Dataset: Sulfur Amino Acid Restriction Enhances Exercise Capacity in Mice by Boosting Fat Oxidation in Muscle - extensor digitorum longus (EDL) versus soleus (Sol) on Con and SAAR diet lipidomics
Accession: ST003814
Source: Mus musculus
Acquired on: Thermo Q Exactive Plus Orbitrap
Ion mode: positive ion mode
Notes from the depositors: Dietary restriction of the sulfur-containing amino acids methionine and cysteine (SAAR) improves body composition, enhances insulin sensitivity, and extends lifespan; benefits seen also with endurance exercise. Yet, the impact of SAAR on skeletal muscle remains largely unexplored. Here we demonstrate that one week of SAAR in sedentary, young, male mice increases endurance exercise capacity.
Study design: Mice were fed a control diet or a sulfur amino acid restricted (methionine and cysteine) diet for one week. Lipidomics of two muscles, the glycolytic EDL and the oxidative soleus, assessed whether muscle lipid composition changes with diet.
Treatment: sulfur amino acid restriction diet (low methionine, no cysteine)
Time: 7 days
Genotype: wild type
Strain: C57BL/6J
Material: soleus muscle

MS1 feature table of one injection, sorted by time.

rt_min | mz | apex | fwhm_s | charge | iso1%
12.18 | 535.508 | 3.9e5 | 38 | - | -
12.20 | 676.303 | 6.9e5 | 10 | - | -
12.20 | 623.386 | 6.2e5 | 8 | 1 | 40
12.20 | 371.315 | 5.4e5 | 11 | - | -
12.20 | 494.493 | 5.3e5 | 13 | - | -
12.20 | 660.609 | 5.2e5 | 8 | - | -
12.20 | 665.597 | 4.4e5 | 24 | - | -
12.22 | 496.414 | 4.8e5 | 8 | 1 | 41
12.22 | 459.302 | 4.6e5 | 10 | - | -
12.22 | 724.728 | 4.2e5 | 8 | 1 | 53
12.22 | 808.512 | 3.6e5 | 13 | - | -
12.22 | 818.532 | 3.5e5 | 7 | - | -
12.25 | 486.357 | 6.6e5 | 10 | 1 | 32
12.25 | 353.304 | 6.0e5 | 10 | - | -
12.25 | 458.383 | 5.6e5 | 13 | - | -
12.25 | 705.553 | 5.5e5 | 8 | 1 | 43
12.25 | 902.575 | 3.7e5 | 7 | - | -
12.27 | 806.532 | 1.3e6 | 18 | 1 | 48
12.27 | 764.542 | 1.1e6 | 8 | 1 | 47
12.27 | 488.394 | 8.4e5 | 10 | 1 | 29
12.27 | 608.464 | 8.3e5 | 10 | 1 | 29
12.27 | 414.357 | 3.8e5 | 13 | - | -
12.27 | 747.516 | 3.5e5 | 8 | - | -
12.29 | 744.697 | 1.9e6 | 13 | 1 | 51
12.29 | 715.645 | 1.3e6 | 13 | 1 | 43
12.29 | 547.508 | 7.2e5 | 18 | 1 | 39
12.29 | 730.681 | 6.6e5 | 13 | 1 | 52
12.29 | 354.372 | 6.6e5 | 11 | - | -
12.29 | 758.713 | 6.3e5 | 15 | 1 | 61
12.32 | 678.506 | 2.7e6 | 11 | 1 | 46
12.32 | 639.581 | 1.3e6 | 10 | - | -
12.32 | 598.939 | 1.1e6 | 17 | 1 | 21
12.32 | 756.696 | 1.1e6 | 11 | 1 | 56
12.32 | 910.543 | 7.1e5 | 10 | 1 | 50
12.32 | 702.647 | 6.9e5 | 11 | 1 | 58
12.32 | 800.521 | 4.7e5 | 11 | 1 | 53
12.34 | 461.398 | 1.2e6 | 8 | 1 | 31
12.34 | 555.889 | 9.0e5 | 32 | 1 | 15
12.34 | 505.352 | 7.1e5 | 8 | 1 | 32
12.34 | 674.286 | 6.9e5 | 8 | 3 | 104
12.34 | 399.346 | 6.3e5 | 29 | - | -
12.34 | 691.313 | 5.9e5 | 8 | - | -
12.34 | 465.477 | 5.5e5 | 8 | - | -
12.34 | 518.420 | 4.5e5 | 22 | 1 | 34
12.34 | 828.514 | 4.3e5 | 11 | 1 | 61
12.34 | 507.477 | 4.0e5 | 15 | - | -
12.34 | 731.738 | 3.6e5 | 6 | - | -
12.36 | 535.883 | 1.3e6 | 21 | 1 | 17
12.36 | 640.586 | 1.0e6 | 11 | 1 | 32
12.36 | 393.335 | 9.9e5 | 10 | 1 | 31
12.36 | 431.387 | 7.5e5 | 68 | 1 | 31
12.36 | 419.387 | 5.9e5 | 74 | 1 | 30
12.36 | 442.388 | 5.6e5 | 10 | - | -
12.36 | 610.576 | 5.2e5 | 25 | 1 | 43
12.36 | 453.477 | 5.2e5 | 8 | - | -
12.36 | 563.305 | 5.0e5 | 10 | - | -
12.36 | 284.294 | 4.5e5 | 10 | - | -
12.36 | 579.534 | 4.5e5 | 14 | - | -
12.36 | 409.346 | 3.9e5 | 75 | - | -
12.36 | 499.447 | 3.4e5 | 6 | - | -
12.39 | 463.377 | 2.4e6 | 10 | 1 | 31
12.39 | 531.474 | 1.4e6 | 8 | 1 | 36
12.39 | 509.492 | 1.0e6 | 10 | 1 | 35
12.39 | 491.482 | 1.0e6 | 10 | 1 | 31
12.39 | 526.519 | 7.7e5 | 10 | - | -
12.39 | 362.305 | 6.4e5 | 8 | - | -
12.41 | 566.550 | 2.4e6 | 15 | 1 | 38
12.41 | 549.523 | 1.5e6 | 15 | 1 | 41
12.41 | 605.299 | 1.1e6 | 8 | 1 | 45
12.41 | 753.722 | 1.0e6 | 7 | 1 | 66
12.41 | 595.941 | 9.4e5 | 22 | - | -
12.41 | 451.450 | 6.7e5 | 15 | 1 | 34
12.41 | 468.477 | 5.8e5 | 15 | 1 | 36
12.41 | 437.362 | 3.9e5 | 11 | - | -
12.41 | 596.561 | 3.8e5 | 20 | 1 | 41
12.41 | 550.482 | 3.5e5 | 10 | - | -
12.43 | 501.463 | 1.1e6 | 11 | 1 | 35
12.43 | 752.521 | 1.0e6 | 13 | 1 | 46
12.43 | 446.409 | 7.0e5 | 10 | - | -
12.43 | 723.540 | 6.4e5 | 11 | 1 | 46
12.43 | 537.535 | 4.9e5 | 10 | - | -
12.43 | 846.728 | 4.6e5 | 45 | 1 | 56
12.43 | 834.527 | 4.0e5 | 18 | 1 | 60
12.43 | 477.441 | 3.8e5 | 7 | - | -
12.46 | 461.446 | 3.4e6 | 10 | 1 | 34
12.46 | 489.477 | 2.8e6 | 10 | 1 | 36
12.46 | 433.414 | 1.6e6 | 10 | 1 | 25
12.46 | 410.338 | 1.5e6 | 11 | 1 | 30
12.46 | 566.586 | 1.2e6 | 11 | 1 | 45
12.46 | 578.586 | 1.1e6 | 10 | 1 | 47
12.46 | 524.540 | 9.4e5 | 10 | 1 | 37
12.46 | 866.831 | 6.8e5 | 7 | 1 | 73
12.46 | 552.571 | 5.6e5 | 11 | 1 | 44
12.46 | 314.305 | 4.6e5 | 8 | - | -
12.46 | 470.410 | 4.4e5 | 8 | - | -
12.46 | 561.535 | 4.1e5 | 10 | 1 | 46
12.46 | 648.628 | 3.4e5 | 15 | 1 | 49
12.48 | 636.628 | 1.4e6 | 13 | 1 | 30
12.48 | 838.558 | 1.3e6 | 11 | 1 | 57
12.48 | 650.644 | 5.7e5 | 14 | 1 | 44
12.48 | 622.612 | 5.2e5 | 15 | 1 | 47
12.48 | 790.558 | 3.7e5 | 13 | 1 | 55
12.50 | 443.387 | 3.1e6 | 54 | 1 | 32
12.50 | 445.367 | 2.0e6 | 15 | 1 | 29
12.50 | 826.536 | 6.9e5 | 8 | - | -
12.50 | 530.493 | 6.7e5 | 28 | 1 | 45
12.50 | 383.351 | 5.5e5 | 11 | 1 | 26
12.50 | 835.558 | 4.3e5 | 10 | 1 | 53
12.50 | 495.513 | 4.2e5 | 10 | - | -
12.53 | 980.645 | 1.7e6 | 11 | 1 | 71
12.53 | 528.477 | 6.2e5 | 41 | 1 | 40
12.53 | 497.304 | 4.4e5 | 8 | - | -
12.53 | 820.548 | 4.0e5 | 13 | 1 | 52
12.53 | 542.493 | 3.8e5 | 38 | 1 | 43
12.53 | 540.498 | 3.7e5 | 34 | - | -
12.55 | 808.548 | 3.5e5 | 39 | - | -
12.60 | 663.639 | 1.0e6 | 14 | 1 | 43
12.60 | 721.584 | 7.2e5 | 8 | 1 | 42
12.62 | 824.519 | 6.9e5 | 10 | 1 | 58
12.62 | 428.373 | 6.8e5 | 10 | - | -
12.62 | 726.503 | 6.7e5 | 14 | 1 | 44
12.62 | 950.634 | 4.7e5 | 10 | 1 | 58
12.62 | 551.503 | 4.3e5 | 11 | 1 | 35
12.64 | 423.361 | 1.2e6 | 20 | 1 | 31
12.64 | 682.459 | 1.1e6 | 10 | 1 | 42
12.64 | 752.537 | 9.9e5 | 13 | 1 | 48
12.64 | 665.432 | 9.5e5 | 10 | 1 | 40
12.64 | 478.388 | 8.4e5 | 45 | 1 | 33
12.64 | 676.302 | 6.0e5 | 10 | - | -
12.64 | 939.595 | 5.8e5 | 8 | 1 | 71
12.64 | 711.540 | 5.5e5 | 10 | 1 | 40
12.64 | 865.569 | 4.0e5 | 11 | 1 | 41
12.67 | 383.330 | 1.6e6 | 31 | 1 | 23
12.67 | 472.399 | 1.2e6 | 13 | 1 | 29
12.67 | 461.398 | 8.9e5 | 10 | 1 | 31
12.67 | 776.520 | 6.0e5 | 18 | 1 | 44
12.67 | 764.537 | 5.4e5 | 11 | 1 | 60
12.69 | 647.422 | 2.3e6 | 14 | 1 | 45
12.69 | 705.589 | 5.4e5 | 14 | 1 | 52
12.69 | 782.712 | 4.7e5 | 14 | 1 | 63
12.69 | 728.665 | 4.0e5 | 13 | 1 | 47
12.69 | 741.661 | 3.4e5 | 13 | 1 | 71
12.71 | 746.676 | 1.9e6 | 54 | - | -
12.71 | 353.341 | 9.6e5 | 11 | 1 | 25
12.71 | 770.712 | 9.4e5 | 14 | 1 | 47
12.71 | 488.394 | 8.5e5 | 8 | 1 | 25
12.71 | 790.536 | 8.1e5 | 25 | 1 | 47
12.71 | 741.551 | 5.9e5 | 10 | 1 | 46
12.71 | 624.592 | 5.7e5 | 25 | 1 | 42
12.71 | 412.341 | 4.7e5 | 10 | - | -
12.74 | 411.361 | 3.0e6 | 10 | 1 | 27
12.74 | 800.723 | 2.9e6 | 41 | 1 | 54
12.74 | 431.351 | 1.2e6 | 10 | 1 | 30
12.74 | 506.362 | 8.1e5 | 10 | 1 | 41
12.74 | 790.703 | 3.5e5 | 54 | - | -
12.76 | 749.532 | 3.0e6 | 10 | 1 | 44
12.76 | 771.513 | 1.8e6 | 8 | 1 | 43
12.76 | 780.530 | 1.0e6 | 7 | 1 | 56
12.76 | 726.485 | 6.6e5 | 8 | 1 | 51
12.76 | 754.517 | 5.7e5 | 7 | 1 | 51
12.76 | 739.480 | 5.0e5 | 7 | 1 | 38
12.78 | 681.427 | 3.2e6 | 10 | 1 | 44
12.78 | 768.531 | 1.7e6 | 8 | 1 | 54
12.78 | 866.589 | 1.2e6 | 13 | 1 | 63
12.78 | 747.679 | 9.0e5 | 45 | - | -
12.78 | 561.560 | 7.4e5 | 8 | 1 | 37
12.78 | 492.404 | 5.4e5 | 39 | 1 | 29
12.78 | 777.496 | 4.3e5 | 8 | - | -
12.78 | 703.408 | 3.8e5 | 8 | - | -
12.78 | 763.480 | 3.5e5 | 7 | 1 | 50
12.81 | 374.304 | 1.3e6 | 8 | 1 | 27
12.81 | 774.707 | 1.2e6 | 56 | - | -
12.81 | 692.522 | 1.2e6 | 10 | 1 | 44
12.81 | 395.387 | 1.1e6 | 41 | 1 | 29
12.81 | 802.739 | 1.1e6 | 43 | - | -
12.81 | 433.330 | 8.2e5 | 20 | 1 | 31
12.81 | 671.608 | 7.9e5 | 11 | 1 | 43
12.81 | 768.754 | 5.6e5 | 31 | 1 | 51
12.81 | 399.361 | 4.1e5 | 67 | 1 | 37
12.81 | 576.483 | 3.6e5 | 7 | - | -
12.83 | 742.479 | 7.0e5 | 10 | 1 | 48
12.83 | 413.362 | 5.6e5 | 10 | 1 | 28
12.83 | 933.545 | 5.6e5 | 11 | 1 | 58
12.83 | 674.287 | 4.9e5 | 8 | - | -
12.83 | 742.537 | 4.8e5 | 21 | - | -
12.83 | 885.545 | 3.7e5 | 10 | 1 | 46
12.83 | 797.687 | 3.6e5 | 43 | 1 | 47
12.85 | 880.589 | 2.0e6 | 10 | 1 | 46
12.85 | 651.534 | 1.2e6 | 13 | 1 | 52
12.85 | 911.564 | 1.1e6 | 10 | 1 | 56
12.85 | 603.534 | 1.1e6 | 11 | 1 | 38
12.85 | 863.562 | 1.0e6 | 11 | 1 | 61
12.85 | 850.594 | 9.0e5 | 29 | - | -
12.85 | 717.613 | 7.0e5 | 71 | 1 | 57
12.88 | 342.336 | 3.9e5 | 8 | - | -
12.88 | 760.489 | 3.5e5 | 11 | - | -
12.90 | 887.563 | 3.1e6 | 10 | 1 | 49
12.90 | 627.533 | 2.7e6 | 11 | 1 | 46
12.90 | 752.519 | 1.8e6 | 15 | 1 | 41
12.90 | 909.545 | 9.1e5 | 13 | 1 | 52
